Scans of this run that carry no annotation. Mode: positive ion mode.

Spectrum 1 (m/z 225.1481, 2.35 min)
strong (>30%): 123.1163 207.1411
medium (5-30%): 81.0715 85.0276 124.1287 125.0603 135.0734 190.1403 208.1436 209.1604

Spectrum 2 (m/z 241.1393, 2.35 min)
strong (>30%): 123.0759 131.0944 138.0597 139.0692 149.0984 163.0886 179.0920 185.0055 195.0883 211.0188

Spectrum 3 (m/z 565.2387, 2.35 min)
strong (>30%): 251.1243
medium (5-30%): 167.0735 231.1032 251.0792 252.1317 253.1201 337.1053 338.1048 385.1642 386.1691

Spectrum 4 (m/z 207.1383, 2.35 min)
strong (>30%): 85.0249 95.0898 133.1037 145.0976 147.1161 163.1014 163.1175 189.1301
medium (5-30%): 99.1199

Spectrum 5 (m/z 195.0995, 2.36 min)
strong (>30%): 179.0405 195.0985
medium (5-30%): 107.0885 149.0751 167.0692

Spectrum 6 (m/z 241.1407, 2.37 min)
strong (>30%): 241.1421
medium (5-30%): 107.0778 131.0816 149.1037 159.0776 176.0880 189.1207 205.1563 207.1159 231.0507

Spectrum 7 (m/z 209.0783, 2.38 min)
strong (>30%): 209.0769
medium (5-30%): 149.0641
weak (<5%): 105.0317 127.0782 138.0305 153.0514 165.0872 191.1302 193.0682 193.1206

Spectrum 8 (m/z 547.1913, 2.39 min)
strong (>30%): 337.1051
medium (5-30%): 115.9627 233.0593 233.0793 251.1272 337.0541 338.1003 365.1338
weak (<5%): 149.0482 161.0522

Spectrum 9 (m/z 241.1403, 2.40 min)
strong (>30%): 241.1416
medium (5-30%): 110.9943 141.0938 171.1374 181.0960 200.0746 207.1376 223.1333 223.1711 224.1102

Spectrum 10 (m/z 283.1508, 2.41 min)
strong (>30%): 283.1499
medium (5-30%): 143.1079 195.1715 205.1978 224.0105 247.2349 261.0610 265.1427 265.2389 281.1366

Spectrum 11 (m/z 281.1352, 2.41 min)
strong (>30%): 281.1362
medium (5-30%): 157.0066 183.1000 205.0431 215.0312 240.9655 243.0676 265.1386 277.0278 279.0891

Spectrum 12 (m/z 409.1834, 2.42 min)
strong (>30%): 409.1824
medium (5-30%): 203.0593 209.0876 225.1073 261.0678 268.0831 407.1295 407.1929
weak (<5%): 243.0676 407.1551

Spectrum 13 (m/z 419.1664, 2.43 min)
strong (>30%): 233.0800
medium (5-30%): 167.0499 207.1071 209.0404 209.0682 216.1631 231.0662 233.0113 234.0862 235.0959

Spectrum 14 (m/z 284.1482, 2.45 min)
strong (>30%): 265.1375
medium (5-30%): 80.0340 112.0739 153.0509 167.0681 187.0879 247.2290 261.0016 265.2467 266.1124

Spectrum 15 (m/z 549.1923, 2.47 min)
strong (>30%): 337.1052 338.1039
medium (5-30%): 189.0528 233.0725 246.9270 337.0139 339.1190 365.1245 375.9732 387.1414

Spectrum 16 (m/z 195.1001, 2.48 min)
strong (>30%): 195.0962
medium (5-30%): 134.0908 159.0841 179.0412 180.0808 181.9203

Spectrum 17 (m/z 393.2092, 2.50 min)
strong (>30%): 99.0848 151.0182 182.1122 233.0793 234.0741 235.1492 303.0815 319.1944 345.1114 391.1020

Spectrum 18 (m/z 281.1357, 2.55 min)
strong (>30%): 281.1333
medium (5-30%): 91.0592 121.1014 191.1690 201.1229 263.1309 265.0620 265.1314 265.2518 279.0736

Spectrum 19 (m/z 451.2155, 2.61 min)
strong (>30%): 451.2175
medium (5-30%): 117.0910 178.1307 223.1056 240.1234 267.1006 279.0865 306.0871 347.1516 368.1596

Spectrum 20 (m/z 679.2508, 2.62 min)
strong (>30%): 337.1066 365.1367
medium (5-30%): 338.1026 365.0451 366.1345 367.1407
weak (<5%): 253.0923 337.0408 339.1792 367.1746

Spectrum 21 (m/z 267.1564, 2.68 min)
strong (>30%): 267.1549
medium (5-30%): 249.1139
weak (<5%): 173.0595 187.0782 189.0923 221.0820 249.0494 249.1494 250.1124 265.1406

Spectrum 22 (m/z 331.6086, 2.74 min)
strong (>30%): 149.0604
medium (5-30%): 98.9739 138.0887 150.0662 167.0690 189.0996 249.1164 275.0826 313.1469 320.1059

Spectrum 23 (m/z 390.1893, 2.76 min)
strong (>30%): 303.0856
medium (5-30%): 151.0409 207.0889 233.0721 243.0655 261.0846 268.1571 303.0455 304.0800 304.1146

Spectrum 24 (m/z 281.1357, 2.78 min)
strong (>30%): 281.1331
medium (5-30%): 165.0859
weak (<5%): 85.0322 123.0442 129.0946 143.1096 165.0544 175.0580 177.0878 247.2451

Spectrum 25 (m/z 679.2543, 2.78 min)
strong (>30%): 337.1015 365.1365
medium (5-30%): 249.1135 366.1396
weak (<5%): 338.0587 338.0991 365.0408 367.1209 367.1835

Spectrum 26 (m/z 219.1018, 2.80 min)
strong (>30%): 219.0982
medium (5-30%): 141.0803 161.1001 169.0493 174.0632 175.0735 189.0943 190.0937 201.1159
weak (<5%): 130.0813

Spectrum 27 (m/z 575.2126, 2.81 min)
strong (>30%): 291.1162 337.1028 338.1089 365.1357 366.1379
medium (5-30%): 181.0542 261.1054 265.1101 307.1549 338.0877

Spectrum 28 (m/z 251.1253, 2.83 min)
strong (>30%): 251.1216
medium (5-30%): 98.0906 129.0562 137.0769 202.0841 233.1040 234.1236 235.0970 249.0853 249.1154

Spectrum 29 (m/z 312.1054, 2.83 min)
strong (>30%): 98.9754 167.0680
medium (5-30%): 149.0602 151.0426 168.0728 177.0078 233.0815 237.0820 293.1147 295.1174

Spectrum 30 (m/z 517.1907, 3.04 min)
strong (>30%): 211.0962
medium (5-30%): 212.0946 307.1490
weak (<5%): 145.0541 163.0596 181.0416 233.0743 289.0901

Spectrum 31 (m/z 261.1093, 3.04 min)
strong (>30%): 261.1114
medium (5-30%): 149.0424 165.0786 179.1061 189.1064 224.1699 225.1395 227.1323 245.1798 246.1368

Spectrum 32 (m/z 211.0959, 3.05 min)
strong (>30%): 105.0330 149.0568
medium (5-30%): 137.0966 150.0564 151.0333 165.1267 166.1254 167.0445 169.0774 178.0672

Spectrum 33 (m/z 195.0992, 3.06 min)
strong (>30%): 195.0979
medium (5-30%): 160.0871 167.1062 168.1191 177.0919
weak (<5%): 136.0636 169.0544

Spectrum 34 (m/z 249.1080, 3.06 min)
strong (>30%): 249.1090
medium (5-30%): 121.0627 157.1150 158.0645 159.0843 171.0426 179.9567 215.0175 231.0464 247.0839

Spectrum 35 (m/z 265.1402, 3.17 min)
strong (>30%): 265.1402
weak (<5%): 99.0441 176.0806 191.1112 209.0993 209.1206 237.1061 247.1240 249.1113 249.1386

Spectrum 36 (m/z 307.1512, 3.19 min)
strong (>30%): 307.1481
medium (5-30%): 305.1285
weak (<5%): 149.0580 168.1554 196.0541 245.1162 246.0672 287.1743 289.1483 305.1566

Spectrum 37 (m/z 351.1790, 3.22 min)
strong (>30%): 351.1803
medium (5-30%): 349.1523
weak (<5%): 137.0603 238.1783 251.1652 265.1445 295.1757 315.1588 333.1617 334.1708

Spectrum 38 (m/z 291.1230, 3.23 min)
strong (>30%): 127.0709 143.0918 171.1167 185.0962 201.0885 229.1397 237.1008 251.1380 255.1427 289.2032

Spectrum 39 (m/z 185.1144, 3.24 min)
strong (>30%): 185.1142
medium (5-30%): 99.0814 111.0835 131.0863 149.1264 153.0541 166.0847 167.1078 167.1449 169.1216

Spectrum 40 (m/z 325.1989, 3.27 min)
strong (>30%): 181.0477 325.1995
medium (5-30%): 181.0882 182.0494 187.1172 298.0359 307.2067 313.0574 323.1513 323.1791

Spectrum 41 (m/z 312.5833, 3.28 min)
strong (>30%): 149.0613
medium (5-30%): 99.0433 108.0355 181.0487 209.1067 237.0350 237.0791 283.0161 293.2154 295.1877

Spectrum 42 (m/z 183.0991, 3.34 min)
strong (>30%): 183.0970
medium (5-30%): 99.0441 131.9722 139.0957 155.1451 159.9465 160.9691 165.0920 167.0744 167.1060

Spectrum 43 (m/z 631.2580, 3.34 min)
strong (>30%): 181.0472 343.0998
medium (5-30%): 182.0528 199.0586 217.1221 235.1335 253.1419 271.1555 289.1635 325.0836

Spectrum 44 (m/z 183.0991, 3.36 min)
strong (>30%): 183.0979
medium (5-30%): 95.0874 96.0493 109.1084 115.0577 123.0471 137.0602 141.0589 141.9552 159.9703

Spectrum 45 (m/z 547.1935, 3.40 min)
strong (>30%): 337.1020
medium (5-30%): 233.0786 267.1576 305.1364 321.1338 323.1649 335.1805 337.0388 338.1099 365.1412

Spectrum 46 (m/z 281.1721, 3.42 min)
strong (>30%): 281.1732
medium (5-30%): 163.1508 165.0951 197.1107 223.1344 247.2462 265.1118 265.2385 279.0776 279.1539

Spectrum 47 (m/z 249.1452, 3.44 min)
strong (>30%): 95.0795 111.0731 125.0624 149.9600 151.1148 161.0854 201.0828 202.0988 218.1002 233.1026

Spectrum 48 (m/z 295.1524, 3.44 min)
strong (>30%): 279.1352 295.1531
medium (5-30%): 167.1390 168.1442 171.1148 216.0975 276.1266 293.0719 293.1313 293.1730

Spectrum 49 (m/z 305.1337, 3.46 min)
strong (>30%): 305.1352
medium (5-30%): 105.0256 105.0583 109.0643 161.0886 198.0510 259.1453 267.1741 303.0854 303.1536

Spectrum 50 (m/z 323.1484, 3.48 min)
strong (>30%): 323.1449
medium (5-30%): 306.2147 307.1699 321.1570
weak (<5%): 95.0530 99.0830 159.0861 169.1033 181.0500 223.0820

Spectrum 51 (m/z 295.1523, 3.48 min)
strong (>30%): 295.1505
medium (5-30%): 100.0818 127.1144 179.1018 216.0320 235.1344 271.0019 277.1658 293.1791
weak (<5%): 179.0098

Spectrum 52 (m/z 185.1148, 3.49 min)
strong (>30%): 121.0934 139.1099 145.9633 157.1392 160.9843 163.1087 167.1072 167.1405 169.0800 181.1196

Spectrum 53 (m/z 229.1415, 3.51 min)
strong (>30%): 229.1387
medium (5-30%): 97.0814 137.0490 143.0985 149.0561 175.1070 189.1165 210.0867 210.1487 211.1309

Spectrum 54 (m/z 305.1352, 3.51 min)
strong (>30%): 305.1367
medium (5-30%): 303.0781
weak (<5%): 87.1044 125.0975 173.0938 219.0412 249.1706 265.0929 268.1500 271.0663

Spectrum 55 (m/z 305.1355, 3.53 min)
strong (>30%): 305.1327
medium (5-30%): 121.0502 129.0904 137.1041 143.0933 162.9553 181.0469 211.1342 287.1369 303.0699

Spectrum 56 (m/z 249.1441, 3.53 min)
strong (>30%): 249.1431
medium (5-30%): 174.1453
weak (<5%): 97.0991 99.0813 166.0938 175.0757 181.0236 227.0977 231.1359 241.1150

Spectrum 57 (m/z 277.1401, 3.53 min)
strong (>30%): 277.1369
medium (5-30%): 169.0895 191.1012 217.1551 219.0240 219.1076 225.0543 227.1304 235.0929 260.1417

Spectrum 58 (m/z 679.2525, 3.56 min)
strong (>30%): 337.1064 365.1337
medium (5-30%): 338.1163 365.0666 365.1884 366.1388 367.1411 367.2069
weak (<5%): 181.0503 311.1259

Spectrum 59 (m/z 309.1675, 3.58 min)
strong (>30%): 309.1638
medium (5-30%): 100.0508 107.0901 163.0529 182.0717 213.1363 275.2019 291.1812 307.1566 307.1784

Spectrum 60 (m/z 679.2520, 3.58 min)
strong (>30%): 337.1016 365.1333
medium (5-30%): 337.0533 338.0974 363.1759 365.1935 366.1434
weak (<5%): 335.1567 367.1330 367.1777

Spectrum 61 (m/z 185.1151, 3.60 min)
strong (>30%): 85.0279 185.1119
medium (5-30%): 101.0738 105.0316 109.0673 115.9704 139.1111 149.0965 167.1442 169.1155

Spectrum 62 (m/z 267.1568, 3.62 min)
strong (>30%): 267.1531
medium (5-30%): 249.1440 251.1613
weak (<5%): 109.0214 145.1041 171.1768 189.0415 198.0660 207.1160 238.0792

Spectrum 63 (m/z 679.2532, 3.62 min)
strong (>30%): 337.1027 365.1352
medium (5-30%): 335.1743 338.0658 338.1038 366.1378 367.1379 367.2100
weak (<5%): 351.1742 365.1873

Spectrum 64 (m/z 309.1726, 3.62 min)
strong (>30%): 171.1097 175.1472 179.1223 181.1194 210.1561 233.1472 250.1712 291.1702 291.1985 307.1370

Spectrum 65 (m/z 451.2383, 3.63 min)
strong (>30%): 449.1854 449.2176 449.2502 451.2424
medium (5-30%): 223.0961 233.1082 253.9869 335.1490 433.2454 435.2052

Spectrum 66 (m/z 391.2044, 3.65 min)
strong (>30%): 391.2093
medium (5-30%): 149.0203 213.1051 227.1203 245.1393 251.1240 355.1785 373.1754 374.1850 389.1776

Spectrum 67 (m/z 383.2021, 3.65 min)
strong (>30%): 165.0511 181.1232 265.1108 363.1867 363.2176 381.1519 381.1948 381.2255 383.2043
medium (5-30%): 349.1762

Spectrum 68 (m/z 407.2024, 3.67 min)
strong (>30%): 405.1913 407.2030
medium (5-30%): 175.0712 225.0987 233.0771 251.1215 293.1302 354.1357 373.1764 391.2007

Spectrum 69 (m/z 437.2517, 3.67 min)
strong (>30%): 435.2274 437.2455
medium (5-30%): 169.1019 181.0529 245.1350 249.0991 381.2030 419.2356 421.2167 435.2870

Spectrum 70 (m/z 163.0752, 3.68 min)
strong (>30%): 105.0214 105.0345 163.0734
medium (5-30%): 91.0544 106.0396 107.0458 107.0665 108.0725 122.0121

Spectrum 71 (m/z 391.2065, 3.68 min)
strong (>30%): 391.2080
medium (5-30%): 245.1190 251.1336 373.2052 389.1960
weak (<5%): 99.0355 175.0747 213.1273 246.1431 375.1977

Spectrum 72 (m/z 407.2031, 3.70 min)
strong (>30%): 405.1883 407.2007
medium (5-30%): 167.0715 224.0983 249.1444 251.1272 252.1242 371.1934 373.1652 405.1460

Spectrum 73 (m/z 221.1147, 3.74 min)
strong (>30%): 221.1154
medium (5-30%): 95.0879 105.0698 109.0994 130.9747 155.0556 161.1378 167.0629

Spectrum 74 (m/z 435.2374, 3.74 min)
strong (>30%): 433.2277 435.2338
medium (5-30%): 195.0880 233.0710 247.0868 261.1143 265.0949 265.1371 279.1302 377.1631

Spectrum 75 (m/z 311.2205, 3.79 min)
strong (>30%): 155.1000 181.1112 211.1511 211.1699 275.2048 293.2064 294.2110 295.1870 309.1727 309.2095

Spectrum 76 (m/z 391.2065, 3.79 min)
strong (>30%): 389.1866 391.2083
medium (5-30%): 137.1398 149.0278 159.0811 207.0139 221.0800 233.1142 251.1160 389.1478

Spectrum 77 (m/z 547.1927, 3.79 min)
strong (>30%): 233.0762 337.1051
medium (5-30%): 234.0821 335.1792 338.0319 338.1019 339.1161 349.2065 351.2100 545.2446

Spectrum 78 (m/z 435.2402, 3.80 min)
strong (>30%): 191.1217 433.1676 433.2222
medium (5-30%): 183.1198 195.1035 261.1057 273.1490 279.1098 361.1543 375.1974

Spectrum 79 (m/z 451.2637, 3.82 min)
strong (>30%): 449.2108 449.2456 451.2664
medium (5-30%): 95.0823 227.1216 245.1373 265.0948 335.1574 433.2304 449.1474

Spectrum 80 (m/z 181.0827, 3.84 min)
strong (>30%): 93.0701 121.1004 122.1001 123.0385 123.9981 135.0664 135.1128 157.9742 162.1302 164.0710

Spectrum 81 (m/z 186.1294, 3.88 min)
strong (>30%): 111.0847 145.0897 151.0825 153.0870 163.0955 163.1172 164.1206 167.1104 181.1308 186.1304

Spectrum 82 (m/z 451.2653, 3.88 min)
strong (>30%): 431.2297 449.2461 451.2702
medium (5-30%): 125.0971 213.1045 215.1004 245.1395 265.1461 267.0515 349.1569

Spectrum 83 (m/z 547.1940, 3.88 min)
strong (>30%): 337.1021
medium (5-30%): 122.0706 193.0842 233.0766 281.1240 335.1682 338.1020 339.1069 534.7576
weak (<5%): 99.0442

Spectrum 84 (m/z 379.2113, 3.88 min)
strong (>30%): 377.1917 379.2105
medium (5-30%): 109.0683 109.0990 127.0703 149.0595 168.0605 359.2553 362.1317 377.2325

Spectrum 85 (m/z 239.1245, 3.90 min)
strong (>30%): 239.1232
medium (5-30%): 105.0351 155.0651 163.0323 163.0759 178.1173 181.0882 195.1113
weak (<5%): 107.0889 110.1028

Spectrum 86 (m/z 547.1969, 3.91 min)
strong (>30%): 337.1019
medium (5-30%): 233.0721 265.1304 267.1557 289.0965 338.1033 339.1108 343.1029 531.2173 545.2631

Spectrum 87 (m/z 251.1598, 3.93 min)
strong (>30%): 251.1579
medium (5-30%): 99.0430 101.0596 121.1064 136.0463 174.9541 193.0810 229.7851 234.1796 235.1704

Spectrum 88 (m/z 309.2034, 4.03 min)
strong (>30%): 307.1903 309.2017
medium (5-30%): 123.0806 165.0911 209.1485 227.1594 291.1770 291.2012 292.1963 307.1560

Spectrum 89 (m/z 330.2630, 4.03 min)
strong (>30%): 149.0600 188.1304 330.2591
medium (5-30%): 105.0335 188.1060 240.1384 261.1153 293.2043 294.1714 311.1558

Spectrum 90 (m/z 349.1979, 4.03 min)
strong (>30%): 349.1958
medium (5-30%): 115.0730 125.0869 199.1195 208.1844 251.1734 264.1176 293.1763 294.2203 311.2300

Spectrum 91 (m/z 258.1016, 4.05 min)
strong (>30%): 105.0334 163.0787 164.0809 197.0089 240.1260
medium (5-30%): 139.0590 153.1177 191.0118 209.0560 215.0156

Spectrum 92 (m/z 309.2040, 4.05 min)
strong (>30%): 291.1892 309.2009
medium (5-30%): 109.0624 173.1247 181.1204 189.1163 205.1104 223.1310 291.1639 307.1800

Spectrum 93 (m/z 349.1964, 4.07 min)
strong (>30%): 349.1976
weak (<5%): 139.0720 163.0776 177.1640 199.1292 215.1428 251.1339 292.1953 333.2149 347.1604

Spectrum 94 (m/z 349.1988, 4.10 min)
strong (>30%): 349.1975
medium (5-30%): 98.1045 99.0438 197.1208 214.1367 330.1621 333.1646 333.1960 347.1798
weak (<5%): 167.1084

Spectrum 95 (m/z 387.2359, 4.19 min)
strong (>30%): 165.1314 173.1064 189.1092 216.1812 263.0819 301.1703 368.2438 369.2140 385.2628 387.2347

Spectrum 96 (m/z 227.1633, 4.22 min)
strong (>30%): 173.1322 209.1503
medium (5-30%): 99.0360 142.0834 167.1064 167.1376 169.1056 193.0882 195.1242 211.1567

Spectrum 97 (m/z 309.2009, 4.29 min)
strong (>30%): 275.1696 291.1572 293.1758 293.2097 307.1576 307.1846 307.2240 309.2027
medium (5-30%): 149.0944 237.1864

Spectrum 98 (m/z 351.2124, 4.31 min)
strong (>30%): 351.2119
medium (5-30%): 349.1936
weak (<5%): 107.0361 107.0854 183.1005 233.0797 237.1811 317.1866 333.1945 336.1732

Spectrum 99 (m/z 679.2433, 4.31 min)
strong (>30%): 337.1017 365.1344
medium (5-30%): 335.1856 338.1092 363.1944 365.0775 366.1413 366.2095
weak (<5%): 338.0604 367.2145

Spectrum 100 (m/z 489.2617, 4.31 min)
strong (>30%): 227.1218 227.1422 245.1350 261.0960 287.1251 301.1749 337.1074 469.2237 489.2591
medium (5-30%): 487.2365

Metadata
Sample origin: Homo sapiens
MS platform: maXis
Sample: material: skin swab; extract: 80% methanol; treatment: decomposition of donor body outdoors; method: reverse phase C18, positive ESI, maXis II; clinical group: deceased
Title: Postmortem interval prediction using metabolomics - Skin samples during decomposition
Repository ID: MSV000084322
